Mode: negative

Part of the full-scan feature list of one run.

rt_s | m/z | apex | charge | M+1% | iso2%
953 | 485.293 | 3.5e1 | - | - | -
953 | 395.265 | 7.1e0 | - | - | -
953 | 926.227 | 1.8e1 | - | - | -
953 | 102.931 | 1.7e1 | - | - | -
954 | 234.819 | 4.3e1 | - | - | -
954 | 169.872 | 1.1e1 | - | - | -
954 | 184.860 | 3.1e1 | - | - | -
954 | 764.597 | 1.1e1 | - | - | -
954 | 171.103 | 6.1e0 | - | - | -
955 | 374.723 | 2.1e1 | - | - | -
955 | 208.826 | 1.8e1 | - | - | -
955 | 425.106 | 1.2e1 | - | - | -
955 | 236.813 | 1.4e1 | - | - | -
955 | 235.818 | 9.1e0 | - | - | -
956 | 144.927 | 3.6e1 | - | - | -
956 | 925.231 | 3.1e1 | - | - | -
956 | 481.332 | 1.9e1 | - | - | -
956 | 714.185 | 1.8e1 | - | - | -
956 | 174.871 | 1.5e1 | - | - | -
956 | 339.203 | 1.4e1 | - | - | -
956 | 429.185 | 9.1e0 | - | - | -
956 | 114.937 | 3.4e1 | - | - | -
956 | 381.176 | 3.2e1 | - | - | -
956 | 960.607 | 8.3e0 | - | - | -
957 | 234.824 | 3.1e1 | - | - | -
957 | 118.903 | 1.5e1 | - | - | -
957 | 702.517 | 1.1e1 | - | - | -
957 | 190.857 | 8.4e0 | - | - | -
958 | 218.830 | 2.3e1 | - | - | -
958 | 789.524 | 2.3e1 | - | - | -
958 | 306.753 | 1.2e1 | - | - | -
958 | 174.865 | 1.5e1 | - | - | -
959 | 197.856 | 1.8e1 | - | - | -
959 | 667.503 | 9.1e0 | - | - | -
959 | 316.773 | 1.5e1 | - | - | -
960 | 118.932 | 2.2e1 | - | - | -
960 | 655.514 | 2.0e1 | - | - | -
960 | 310.745 | 1.5e1 | - | - | -
960 | 162.843 | 1.1e1 | - | - | -
960 | 357.174 | 7.1e0 | - | - | -
